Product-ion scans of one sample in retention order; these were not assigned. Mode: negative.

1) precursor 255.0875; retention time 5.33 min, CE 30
255.125 1
255.161 1
255.199 6
255.233 100

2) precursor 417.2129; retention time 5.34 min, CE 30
59.014 100

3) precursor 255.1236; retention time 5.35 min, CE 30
87.009 100

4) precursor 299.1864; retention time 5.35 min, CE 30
59.014 74
87.009 39
99.045 44
117.902 28
139.032 35
153.005 30
217.003 100
299.188 89

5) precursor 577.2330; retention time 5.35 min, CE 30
73.994 28
140.929 29
169.175 30
295.078 33
493.139 85
542.691 35
561.203 100

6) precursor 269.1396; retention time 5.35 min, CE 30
269.172 1
269.219 4
269.249 100
269.325 1

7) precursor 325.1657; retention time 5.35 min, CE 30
89.025 100
173.836 78
183.992 85
188.226 88
217.049 88

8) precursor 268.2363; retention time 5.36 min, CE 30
102.240 28
120.736 28
144.992 28
268.236 100

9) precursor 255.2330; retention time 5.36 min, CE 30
255.123 1
255.162 1
255.199 6
255.233 100
255.259 2
255.304 1

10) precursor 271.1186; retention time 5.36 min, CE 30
59.014 34
87.009 26
129.055 24
161.838 20
165.094 20
265.795 23
271.121 100

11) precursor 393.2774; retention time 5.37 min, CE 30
54.046 94
57.622 75
83.094 83
121.668 94
134.665 87
279.439 86
306.362 100

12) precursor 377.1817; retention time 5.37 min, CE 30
59.014 100
88.025 36
89.038 43
120.883 38
265.151 37

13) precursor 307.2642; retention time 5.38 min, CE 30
54.363 12
59.014 15
71.733 15
92.743 12
137.736 12
291.092 15
307.264 100

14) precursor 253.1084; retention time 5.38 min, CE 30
203.141 15
209.155 100

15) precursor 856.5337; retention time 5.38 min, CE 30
279.235 100
281.249 82
293.215 37
295.227 43
415.448 30
539.182 39
716.134 34
782.523 88

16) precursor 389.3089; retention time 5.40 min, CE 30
59.014 100
63.946 6
87.009 8
143.071 5

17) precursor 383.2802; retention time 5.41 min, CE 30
59.014 47
74.092 49
140.989 41
157.915 41
383.283 100

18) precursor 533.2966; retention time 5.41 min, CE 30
59.014 86
61.988 94
108.965 100
117.947 95
206.962 68

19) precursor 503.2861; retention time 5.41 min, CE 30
59.014 100
87.009 37
97.066 34
114.871 42
353.882 33

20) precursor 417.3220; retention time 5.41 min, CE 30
59.014 100

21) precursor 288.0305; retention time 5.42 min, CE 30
52.054 3
59.014 100
63.943 3
185.963 4
203.973 10
227.973 21
228.980 4

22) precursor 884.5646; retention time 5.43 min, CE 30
158.823 10
267.233 100
289.181 20
312.047 12
317.212 57
331.226 11

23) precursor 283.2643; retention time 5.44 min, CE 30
283.198 1
283.264 100
283.330 1
283.347 1

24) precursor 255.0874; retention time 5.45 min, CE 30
87.009 100

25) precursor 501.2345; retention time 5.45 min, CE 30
59.014 100
62.086 40
65.968 33
356.042 32
384.363 35
447.963 38
501.231 43

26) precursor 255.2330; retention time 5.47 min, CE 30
255.123 1
255.161 1
255.198 7
255.233 100
255.259 2
255.287 1
255.304 1

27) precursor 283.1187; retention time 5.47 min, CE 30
282.254 1
283.198 1
283.264 100
283.330 1
283.347 1

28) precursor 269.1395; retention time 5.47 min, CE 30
57.035 100

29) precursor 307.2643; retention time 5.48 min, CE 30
59.014 28
66.725 23
90.301 21
108.724 21
169.832 26
263.575 27
307.265 100

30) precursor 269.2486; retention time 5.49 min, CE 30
269.173 1
269.184 1
269.218 4
269.249 100
269.309 1
269.325 1

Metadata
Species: Caenorhabditis elegans
Acquired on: Thermo Orbitrap ID-X Tribrid
Preparation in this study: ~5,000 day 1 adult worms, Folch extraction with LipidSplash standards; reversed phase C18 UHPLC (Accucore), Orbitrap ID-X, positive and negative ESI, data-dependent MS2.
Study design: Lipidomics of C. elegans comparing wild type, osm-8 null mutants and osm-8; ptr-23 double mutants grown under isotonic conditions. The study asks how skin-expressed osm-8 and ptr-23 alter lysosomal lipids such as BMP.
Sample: material: whole worms (day 1 adults); time: day 1 adult; genotype: osm-8(dr170) ptr-23(dr180) double mutant; medium: NGM plates with OP50, 51 mM NaCl; method: negative mode lipidomics, C18
Dataset: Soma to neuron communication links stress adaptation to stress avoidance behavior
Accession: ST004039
